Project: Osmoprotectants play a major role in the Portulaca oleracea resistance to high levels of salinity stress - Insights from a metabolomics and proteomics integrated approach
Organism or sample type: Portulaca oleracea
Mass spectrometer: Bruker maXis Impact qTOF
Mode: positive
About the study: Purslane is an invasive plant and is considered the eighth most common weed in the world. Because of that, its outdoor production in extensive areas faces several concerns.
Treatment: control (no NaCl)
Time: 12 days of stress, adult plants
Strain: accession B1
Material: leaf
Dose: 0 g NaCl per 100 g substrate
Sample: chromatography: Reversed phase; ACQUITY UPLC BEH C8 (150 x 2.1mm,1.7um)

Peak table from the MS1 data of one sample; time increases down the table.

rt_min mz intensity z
3.86 382.413 8.3e2 -
3.86 360.322 8.2e2 -
3.86 975.505 1.2e3 -
3.86 299.259 1.1e3 -
3.88 549.407 9.6e2 -
3.88 816.593 9.1e2 3
3.88 341.305 8.4e2 -
3.88 921.504 8.4e2 -
3.90 839.104 9.5e2 -
3.91 359.316 1.1e3 -
3.91 372.321 9.0e2 -
3.92 730.540 9.8e2 -
3.92 810.081 9.5e2 -
3.93 484.332 1.2e3 -
3.93 438.380 1.1e3 -
3.93 874.970 8.5e2 -
3.93 430.911 8.4e2 -
3.93 740.597 8.2e2 -
3.94 1013.227 1.0e3 -
3.94 422.405 9.5e2 -
3.94 817.265 8.7e2 -
3.94 300.896 8.6e2 -
3.94 777.899 8.2e2 -
3.95 307.300 1.2e3 -
3.95 998.755 1.2e3 -
3.95 473.830 1.1e3 -
3.96 434.399 1.0e3 -
3.97 427.359 1.2e3 -
3.97 467.350 1.2e3 -
3.97 433.333 9.6e2 -
3.98 937.570 1.4e3 -
3.98 642.469 8.0e2 -
3.99 331.924 1.0e3 -
3.99 483.381 1.0e3 -
3.99 811.604 9.0e2 -
3.99 801.628 8.8e2 -
3.99 794.613 8.5e2 -
4.00 812.617 1.1e3 1
4.00 836.275 9.7e2 -
4.00 914.728 9.6e2 -
4.01 430.913 8.5e2 -
4.01 339.346 1.3e3 -
4.01 461.363 1.1e3 -
4.01 700.511 8.6e2 3
4.02 938.571 1.1e3 -
4.03 810.598 1.7e3 -
4.03 897.143 1.1e3 -
4.03 619.530 9.8e2 -
4.04 800.623 1.4e3 -
4.04 661.814 8.0e2 -
4.05 938.679 2.1e3 -
4.05 741.524 1.1e3 -
4.06 654.604 1.1e3 -
4.06 331.924 8.4e2 -
4.07 360.324 9.2e2 -
4.07 397.270 8.6e2 -
4.09 855.619 2.0e3 1
4.09 520.512 1.4e3 -
4.09 955.186 1.0e3 -
4.09 959.607 8.2e2 -
4.11 939.682 1.3e3 -
4.11 615.498 9.7e2 -
4.11 751.537 1.2e3 -
4.11 762.504 1.2e3 1
4.11 839.101 1.2e3 -
4.11 926.164 1.1e3 -
4.12 315.157 1.0e3 -
4.13 1521.972 1.5e3 -
4.13 297.243 1.1e3 -
4.13 874.634 9.3e2 3
4.13 353.265 9.2e2 -
4.13 719.857 9.1e2 -
4.13 945.641 8.8e2 -
4.14 371.230 9.8e2 -
4.14 489.807 9.4e2 -
4.14 438.380 8.7e2 -
4.15 867.621 1.1e3 -
4.15 360.323 9.6e2 -
4.15 308.193 9.1e2 -
4.15 842.670 8.1e2 -
4.16 482.406 1.3e3 -
4.16 295.300 1.4e3 -
4.16 754.553 9.2e2 -
4.16 526.431 8.3e2 -
4.16 1042.249 8.2e2 -
4.17 934.516 1.2e3 -
4.17 1012.727 9.3e2 2
4.17 432.281 9.3e2 -
4.17 864.653 8.2e2 -
4.18 851.559 2.0e3 -
4.18 453.431 1.1e3 -
4.19 753.550 1.8e3 -
4.19 470.333 1.4e3 -
4.19 769.524 8.8e2 -
4.20 799.545 2.0e3 -
4.20 739.203 8.9e2 -
4.21 509.397 1.6e3 -
4.21 835.566 1.2e3 1
4.21 761.284 1.1e3 -
4.21 797.580 1.1e3 -
4.21 664.466 8.8e2 -
4.21 852.563 8.4e2 -
4.21 471.442 1.7e3 1
4.21 494.427 1.1e3 -
4.22 739.872 8.5e2 -
4.23 815.639 8.8e2 -
4.23 908.526 8.6e2 -
4.23 371.229 8.3e2 -
4.25 409.403 1.3e3 -
4.26 797.542 1.1e3 -
4.26 1012.725 8.4e2 -
4.26 814.634 1.3e3 -
4.26 810.080 1.0e3 -
4.26 820.595 8.9e2 -
4.26 297.242 8.5e2 -
4.26 492.838 8.2e2 -
4.27 308.193 1.0e3 -
4.27 821.586 9.2e2 -
4.28 300.896 9.3e2 -
4.29 907.522 1.1e3 -
4.29 486.307 1.1e3 -
4.29 1042.247 8.4e2 -
4.29 800.655 8.3e2 -
4.30 965.698 1.9e3 -
4.30 905.579 1.0e3 -
4.30 299.259 9.8e2 -
4.30 431.242 9.2e2 -
4.30 984.208 8.8e2 -
4.31 798.603 1.3e3 -
4.31 766.541 1.1e3 -
4.31 354.285 8.7e2 -
4.31 894.317 8.4e2 -
4.31 471.796 1.6e3 -
4.31 805.603 9.6e2 -
4.31 790.613 9.1e2 -
4.32 489.807 1.5e3 -
4.32 595.531 8.0e2 -
4.33 377.327 9.4e2 -
4.33 1071.270 8.1e2 -
4.34 824.559 1.9e3 1
4.35 819.586 1.6e3 1
4.35 746.562 9.3e2 -
4.35 549.406 9.1e2 -
4.36 751.538 1.0e3 2
4.36 325.202 9.6e2 -
4.36 926.667 9.3e2 -
4.36 777.897 9.1e2 -
4.36 719.856 9.0e2 -
4.36 876.571 2.0e3 1
4.36 799.610 8.7e2 -
4.37 526.431 1.0e3 -
4.38 810.589 1.5e3 -
4.38 945.562 1.4e3 1
4.38 817.263 8.9e2 -
4.39 359.316 1.2e3 -
4.39 345.142 9.0e2 -
4.40 430.914 9.4e2 -
4.40 661.816 8.7e2 3
4.41 803.596 1.4e3 -
4.41 746.595 1.2e3 -
4.41 778.566 9.6e2 -
4.42 716.596 1.6e3 -
4.42 345.134 1.2e3 -
4.44 509.397 8.8e2 -
4.45 446.372 1.6e3 -
4.45 461.363 1.3e3 -
4.45 308.194 1.1e3 -
4.45 500.380 1.0e3 -
4.45 717.600 9.8e2 -
4.45 868.123 9.6e2 -
4.46 804.600 1.1e3 -
4.46 953.564 9.8e2 -
4.46 495.833 9.2e2 -
4.47 745.591 1.6e3 -
4.47 354.284 9.6e2 -
4.47 1013.228 9.3e2 -
4.47 360.323 8.4e2 -
4.47 512.417 8.3e2 -
4.47 492.839 8.1e2 -
4.48 499.375 1.3e3 -
4.48 493.424 1.2e3 -
4.50 1041.746 1.3e3 2
4.50 515.350 1.1e3 -
4.50 307.300 9.3e2 -
4.51 777.899 1.0e3 -
4.51 438.379 1.0e3 -
4.51 802.631 9.4e2 -
4.52 955.186 1.2e3 -
4.52 424.897 1.1e3 -
4.52 473.830 1.1e3 -
4.52 549.408 1.1e3 -
4.52 295.300 9.0e2 -
4.52 708.515 8.2e2 -
4.52 894.317 8.0e2 -
4.53 517.438 1.8e3 1
4.53 831.676 1.2e3 -
4.53 797.246 1.1e3 -
4.53 700.511 9.5e2 -
4.54 512.482 1.5e3 -
4.54 823.559 1.3e3 -
4.54 836.610 1.1e3 -
4.55 853.658 2.0e3 -
4.55 868.626 1.1e3 -
4.55 494.473 8.6e2 -
4.55 397.272 8.6e2 -
4.56 477.447 1.4e3 -
4.56 894.651 1.0e3 -
4.56 491.842 9.0e2 -
4.56 371.228 8.3e2 -
4.56 830.673 1.8e3 -
4.56 306.894 1.0e3 -
4.56 910.539 9.7e2 -
4.56 308.194 8.8e2 -
4.57 813.622 1.0e3 -
4.57 984.208 9.5e2 -
4.57 623.032 8.1e2 -
4.58 722.516 9.4e2 -
4.58 300.897 8.7e2 -
4.58 378.902 8.7e2 -
4.58 855.957 8.4e2 -
4.59 909.535 1.0e3 -
4.60 1070.765 9.8e2 -
4.61 810.080 8.6e2 -
4.62 430.911 8.5e2 -
4.63 592.503 1.3e3 -
4.63 433.333 1.1e3 -
4.64 335.258 1.5e3 -
4.64 983.705 1.4e3 -
4.64 894.315 1.0e3 -
4.64 406.328 8.9e2 -
4.64 297.879 8.5e2 -
4.64 781.558 8.2e2 -
4.65 610.532 1.4e3 -
4.65 836.276 1.2e3 -
4.65 345.132 1.1e3 -
4.65 331.923 8.9e2 -
4.66 313.275 2.0e3 -
4.66 573.488 1.0e3 -
4.67 896.643 1.1e3 -
4.67 324.153 1.1e3 -
4.67 681.162 9.1e2 -
4.67 776.607 8.8e2 -
4.67 913.999 8.5e2 -
4.69 297.242 9.4e2 -
4.70 775.605 1.8e3 -
4.70 367.113 8.8e2 -
4.70 416.434 1.1e3 -
4.70 835.941 1.0e3 -
4.70 359.317 1.0e3 -
4.70 322.916 9.2e2 -
4.71 415.431 2.0e3 -
4.71 913.663 1.3e3 -
4.71 431.241 1.0e3 -
4.71 623.032 1.0e3 -
4.71 836.609 9.1e2 -
4.71 360.323 9.0e2 -
4.72 395.367 1.0e3 -
4.72 758.220 8.9e2 -
4.72 456.426 8.6e2 -
4.73 720.526 1.1e3 -
4.73 718.776 1.0e3 -
4.73 700.510 8.4e2 -
4.74 471.397 1.5e3 -
4.74 618.519 1.2e3 -
4.74 452.396 8.9e2 -
4.75 409.383 1.8e3 -
4.75 455.422 1.8e3 -
4.75 797.916 9.2e2 -
4.75 490.860 8.6e2 -
4.75 1041.747 1.3e3 -
4.75 299.258 1.1e3 -
4.76 362.926 1.6e3 -
4.76 354.286 1.1e3 -
4.76 925.663 1.1e3 -
4.76 739.203 1.0e3 -
4.76 875.304 8.2e2 -
4.77 479.387 1.7e3 -
4.77 300.894 1.2e3 -
4.77 446.372 1.1e3 -
4.77 315.157 9.9e2 -
4.77 817.263 9.9e2 -
4.77 636.548 9.4e2 -
4.77 377.327 8.6e2 -
4.78 363.399 1.0e3 -
4.78 345.135 9.9e2 -
4.78 751.536 9.2e2 -
4.78 550.628 9.1e2 -
4.79 719.857 1.1e3 -
4.79 680.482 9.5e2 -
4.79 781.061 8.4e2 -
4.80 471.796 1.9e3 -
4.80 297.879 1.3e3 -
4.80 432.280 9.7e2 -
4.80 617.514 1.3e3 -
4.80 295.300 8.8e2 -
4.80 499.374 8.7e2 -
4.80 378.900 8.7e2 -
4.81 813.620 1.1e3 -
4.81 778.567 9.7e2 -
4.82 995.658 8.3e2 -
4.83 926.164 1.0e3 -
4.83 797.245 9.2e2 -
4.85 722.516 9.6e2 -
4.85 406.330 8.6e2 -
4.85 979.684 8.5e2 -
4.86 495.833 8.7e2 -
4.86 449.354 8.5e2 -
4.87 700.510 8.6e2 -
4.88 642.801 9.3e2 -
4.88 720.528 8.3e2 -
4.89 492.838 8.0e2 -
4.90 304.896 1.8e3 -
4.90 299.163 1.2e3 -
4.90 441.298 1.9e3 -
4.91 483.380 1.3e3 -
4.91 489.807 1.2e3 -
4.91 936.532 1.2e3 -
4.91 719.857 1.1e3 -
4.92 499.353 9.0e2 -
4.93 1012.726 1.1e3 -
4.93 517.425 8.2e2 -
4.94 354.284 9.2e2 -
4.94 526.432 8.3e2 -
4.95 430.912 1.3e3 -
4.95 433.333 9.9e2 -
4.95 988.545 9.7e2 -
4.96 509.850 1.4e3 -
4.96 762.895 1.2e3 -
4.96 802.560 1.2e3 -
4.96 810.080 1.0e3 -
4.96 359.316 8.7e2 -
4.97 763.301 1.7e3 1
4.97 800.657 1.3e3 -
4.97 372.320 1.2e3 -
4.97 315.157 1.0e3 -
4.97 762.305 1.0e3 -
4.97 855.958 9.8e2 -
4.97 431.381 8.4e2 -
4.98 345.136 1.0e3 -
4.98 822.643 1.0e3 -
4.98 473.831 9.8e2 -
4.98 489.806 9.1e2 -
4.99 763.005 1.5e3 -
4.99 1013.228 1.2e3 -
4.99 838.599 1.2e3 -
4.99 894.317 9.7e2 -
5.00 939.543 9.7e2 -
5.00 904.537 9.6e2 -
5.00 854.578 1.1e3 -
5.00 431.242 8.2e2 -
5.01 388.255 1.3e3 -
5.01 405.373 9.8e2 -
5.01 869.556 8.6e2 -
5.02 763.242 1.2e3 -
5.02 897.144 1.1e3 -
5.02 571.388 8.7e2 -
5.02 937.534 8.7e2 1
5.03 395.368 1.2e3 -
5.03 468.390 8.8e2 -
5.04 384.371 2.0e3 -
5.04 515.413 1.2e3 -
5.04 797.246 1.2e3 -
5.04 855.288 8.4e2 -
5.05 739.204 1.2e3 -
5.05 748.610 8.6e2 -
5.05 855.957 1.0e3 -
5.05 397.272 8.2e2 -
5.05 295.300 8.2e2 -
5.06 986.622 9.8e2 -
5.06 894.651 9.5e2 -
5.07 313.274 1.0e3 -
5.07 874.635 8.7e2 -
5.08 934.657 1.8e3 -
5.08 550.630 1.0e3 -
5.08 299.258 8.2e2 -
5.09 682.635 1.5e3 -
5.09 662.149 1.0e3 -
5.09 623.031 8.5e2 -
5.10 747.574 1.5e3 -
5.10 1002.644 1.2e3 1
5.10 983.705 9.0e2 -
5.10 680.485 8.6e2 -
5.10 847.699 1.1e3 -
5.11 869.679 1.6e3 -
5.11 805.608 1.5e3 1
5.11 720.191 1.2e3 -
5.11 382.301 1.1e3 -
5.11 684.204 9.1e2 -
5.12 700.511 1.2e3 -
5.12 424.898 1.2e3 -
5.12 821.596 1.1e3 -
5.13 935.661 1.1e3 -
5.13 297.243 8.2e2 -
5.14 720.526 1.2e3 -
5.14 875.305 1.0e3 -
5.14 751.534 1.0e3 -
5.14 778.568 8.8e2 -
5.14 894.988 8.1e2 -
5.15 826.574 1.2e3 -
5.15 681.163 8.4e2 -
